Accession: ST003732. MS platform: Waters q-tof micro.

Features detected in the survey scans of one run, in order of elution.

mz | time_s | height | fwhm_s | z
839.628 | 324 | 3.1e3 | 3 | -
917.679 | 324 | 1.6e3 | 3 | 1
829.600 | 324 | 1.4e3 | 2 | -
705.564 | 324 | 1.4e3 | 1 | -
696.648 | 324 | 3.5e3 | 3 | 1
801.650 | 324 | 2.7e3 | 1 | -
566.551 | 324 | 2.5e3 | 2 | 1
604.504 | 324 | 1.5e3 | 2 | -
834.653 | 325 | 4.3e3 | 4 | 1
588.533 | 325 | 3.4e3 | 2 | 1
149.024 | 325 | 3.0e3 | 5 | -
802.556 | 325 | 1.6e3 | 2 | -
657.479 | 325 | 2.6e3 | 2 | -
890.660 | 325 | 2.5e3 | 2 | -
683.502 | 325 | 2.3e3 | 2 | -
846.674 | 325 | 1.9e3 | 1 | -
636.556 | 325 | 7.6e3 | 3 | 1
657.489 | 325 | 4.0e3 | 2 | -
806.604 | 325 | 3.5e3 | 2 | -
874.647 | 325 | 3.2e3 | 2 | -
605.574 | 325 | 2.1e3 | 1 | -
708.513 | 325 | 1.9e3 | 3 | -
641.513 | 325 | 5.4e3 | 2 | 1
852.643 | 325 | 4.1e3 | 2 | 1
338.343 | 325 | 2.1e3 | 3 | 1
102.128 | 325 | 2.0e3 | 5 | -
808.591 | 325 | 1.4e3 | 1 | 1
601.523 | 325 | 1.4e3 | 2 | -
802.566 | 326 | 3.2e3 | 2 | 1
889.655 | 326 | 1.9e3 | 2 | -
363.288 | 326 | 1.8e3 | 1 | -
812.538 | 326 | 1.4e3 | 3 | -
794.571 | 326 | 8.9e3 | 3 | 1
619.527 | 326 | 2.9e3 | 3 | 1
667.526 | 326 | 2.9e3 | 2 | -
818.574 | 326 | 2.6e3 | 2 | -
793.584 | 326 | 2.2e3 | 2 | -
801.627 | 326 | 2.1e3 | 2 | -
870.654 | 326 | 1.4e3 | 2 | -
776.557 | 326 | 8.6e3 | 2 | 1
844.584 | 326 | 3.3e3 | 3 | -
645.548 | 326 | 2.6e3 | 2 | -
663.570 | 326 | 2.0e3 | 2 | 1
889.638 | 326 | 1.6e3 | 3 | -
614.557 | 326 | 1.4e3 | 3 | 1
662.572 | 326 | 6.6e3 | 2 | 1
766.573 | 326 | 4.2e3 | 2 | -
776.548 | 326 | 7.7e3 | 2 | 1
631.566 | 326 | 4.5e3 | 3 | 1
627.535 | 326 | 3.8e3 | 2 | 1
818.562 | 326 | 1.7e3 | 1 | 1
804.635 | 327 | 5.2e3 | 4 | 1
364.262 | 327 | 2.2e3 | 2 | -
514.329 | 327 | 2.2e3 | 2 | -
784.517 | 327 | 2.1e3 | 2 | -
613.557 | 327 | 2.9e3 | 2 | -
838.564 | 327 | 1.7e3 | 1 | -
890.671 | 327 | 1.7e3 | 3 | 1
764.523 | 327 | 4.5e3 | 6 | 1
837.685 | 327 | 3.5e3 | 3 | -
782.590 | 327 | 2.7e3 | 2 | -
758.509 | 327 | 7.5e3 | 3 | 1
720.987 | 328 | 5.9e3 | 2 | -
838.685 | 328 | 2.1e3 | 6 | -
90.197 | 328 | 1.4e3 | 3 | -
90.179 | 328 | 1.9e3 | 2 | -
90.414 | 328 | 1.5e3 | 1 | -
89.974 | 328 | 1.5e3 | 2 | -
84.941 | 328 | 1.4e3 | 1 | -
90.152 | 328 | 1.5e3 | 2 | -
90.188 | 328 | 1.4e3 | 3 | -
90.399 | 328 | 1.4e3 | 2 | -
90.220 | 329 | 2.4e3 | 2 | -
90.232 | 329 | 2.0e3 | 1 | -
89.949 | 329 | 1.9e3 | 2 | -
90.014 | 329 | 1.6e3 | 2 | -
582.537 | 329 | 1.5e3 | 3 | -
801.619 | 329 | 1.5e3 | 3 | -
95.480 | 329 | 1.5e3 | 2 | -
752.526 | 329 | 1.4e3 | 1 | 2
89.962 | 329 | 1.4e3 | 2 | -
90.129 | 329 | 1.4e3 | 1 | -
791.632 | 329 | 2.0e3 | 2 | -
764.631 | 329 | 1.5e3 | 2 | -
893.695 | 329 | 1.5e3 | 1 | -
746.845 | 329 | 3.9e3 | 2 | -
716.561 | 329 | 6.2e3 | 6 | 1
746.858 | 329 | 2.5e3 | 1 | -
837.670 | 329 | 2.1e3 | 2 | -
95.520 | 329 | 1.5e3 | 2 | -
827.654 | 329 | 1.5e3 | 4 | -
840.565 | 329 | 1.4e3 | 2 | -
548.505 | 330 | 1.1e4 | 2 | 1
419.353 | 330 | 9.9e3 | 3 | -
750.581 | 330 | 3.8e3 | 4 | -
771.567 | 330 | 2.0e3 | 3 | -
784.522 | 330 | 5.3e3 | 3 | 1
808.664 | 330 | 3.1e3 | 3 | -
764.612 | 330 | 2.4e3 | 1 | -
846.623 | 330 | 2.0e3 | 1 | -
531.480 | 330 | 1.9e3 | 1 | -
765.517 | 330 | 1.9e3 | 5 | -
563.503 | 330 | 1.6e3 | 2 | 1
756.634 | 330 | 2.5e3 | 2 | -
420.354 | 330 | 2.4e3 | 3 | -
598.541 | 330 | 1.9e3 | 3 | 1
624.558 | 330 | 1.7e3 | 2 | -
784.595 | 330 | 4.1e3 | 3 | -
826.567 | 330 | 2.1e3 | 3 | -
836.546 | 330 | 1.9e3 | 2 | -
686.574 | 331 | 4.9e3 | 2 | 1
851.672 | 331 | 3.2e3 | 2 | -
805.642 | 331 | 2.9e3 | 1 | -
779.620 | 331 | 2.4e3 | 4 | -
738.625 | 331 | 1.8e3 | 2 | 1
837.617 | 331 | 1.6e3 | 1 | -
762.528 | 331 | 1.6e3 | 5 | -
794.576 | 331 | 8.6e3 | 2 | -
791.560 | 331 | 5.2e3 | 9 | 1
878.658 | 331 | 2.0e3 | 1 | 1
603.499 | 331 | 1.5e3 | 2 | -
870.638 | 331 | 1.5e3 | 3 | -
848.652 | 331 | 1.0e4 | 3 | -
820.612 | 331 | 7.7e3 | 3 | -
807.621 | 331 | 6.2e3 | 3 | -
809.653 | 331 | 4.5e3 | 3 | 1
691.527 | 331 | 2.6e3 | 2 | -
387.289 | 331 | 2.5e3 | 2 | -
808.636 | 332 | 3.3e3 | 2 | -
834.657 | 332 | 2.1e3 | 2 | -
795.588 | 332 | 4.1e3 | 3 | -
844.615 | 332 | 3.5e3 | 3 | 1
838.558 | 332 | 2.3e3 | 7 | -
274.093 | 332 | 1.4e3 | 3 | -
662.572 | 333 | 9.8e3 | 3 | 1
835.665 | 333 | 6.1e3 | 7 | -
683.501 | 333 | 5.7e3 | 3 | -
826.620 | 333 | 4.0e3 | 3 | -
645.547 | 333 | 3.7e3 | 3 | 1
639.573 | 333 | 2.9e3 | 2 | -
689.589 | 333 | 2.5e3 | 4 | -
512.315 | 333 | 1.7e3 | 3 | -
665.464 | 333 | 1.5e3 | 2 | -
690.606 | 333 | 1.5e3 | 3 | 1
710.512 | 333 | 1.4e3 | 2 | -
831.690 | 333 | 9.5e3 | 2 | 1
810.598 | 333 | 8.3e3 | 5 | 1
667.529 | 333 | 7.2e3 | 3 | 1
693.542 | 333 | 4.2e3 | 4 | 1
818.543 | 333 | 2.3e3 | 1 | -
834.641 | 333 | 1.9e3 | 2 | -
778.565 | 333 | 1.9e3 | 2 | 1
361.274 | 333 | 1.6e3 | 3 | 1
847.625 | 333 | 1.5e3 | 2 | -
794.607 | 333 | 6.3e3 | 3 | -
770.597 | 333 | 2.8e3 | 2 | 1
389.304 | 333 | 2.6e3 | 2 | -
551.376 | 333 | 2.2e3 | 4 | -
869.668 | 333 | 1.6e3 | 2 | -
688.588 | 333 | 5.5e3 | 3 | -
838.640 | 333 | 3.4e3 | 2 | 1
826.672 | 333 | 2.5e3 | 1 | -
892.601 | 333 | 2.2e3 | 5 | -
684.502 | 333 | 2.1e3 | 2 | -
744.569 | 333 | 2.1e3 | 3 | -
824.545 | 333 | 2.0e3 | 4 | 1
392.296 | 333 | 1.9e3 | 3 | -
743.580 | 333 | 1.6e3 | 3 | -
837.621 | 334 | 3.9e3 | 3 | -
709.516 | 334 | 3.7e3 | 5 | 1
718.569 | 334 | 2.8e3 | 7 | 1
853.677 | 334 | 2.4e3 | 1 | -
694.554 | 334 | 1.8e3 | 2 | -
565.568 | 334 | 8.9e3 | 2 | 1
888.646 | 334 | 5.6e3 | 4 | 1
914.660 | 334 | 2.0e3 | 3 | -
876.698 | 334 | 1.8e3 | 3 | -
708.524 | 334 | 1.7e3 | 2 | -
623.620 | 334 | 1.5e3 | 2 | -
783.623 | 334 | 5.4e3 | 2 | -
878.608 | 334 | 4.5e3 | 2 | 1
825.694 | 334 | 3.0e3 | 1 | -
551.378 | 334 | 2.8e3 | 4 | -
930.620 | 334 | 2.5e3 | 2 | 1
876.665 | 334 | 2.5e3 | 2 | -
770.610 | 334 | 2.4e3 | 2 | -
758.573 | 334 | 1.6e3 | 1 | -
796.574 | 334 | 1.6e3 | 1 | -
892.679 | 334 | 9.7e3 | 9 | -
769.580 | 334 | 4.5e3 | 3 | -
587.548 | 334 | 1.8e3 | 2 | 1
894.688 | 334 | 1.7e3 | 4 | -
735.577 | 334 | 1.7e3 | 2 | -
916.680 | 334 | 9.9e3 | 2 | 1
313.274 | 334 | 2.8e3 | 6 | 1
769.549 | 334 | 2.7e3 | 1 | -
816.570 | 334 | 2.0e3 | 3 | 1
626.582 | 334 | 1.5e3 | 3 | -
890.627 | 334 | 1.5e3 | 2 | -
794.592 | 335 | 1.2e4 | 4 | 1
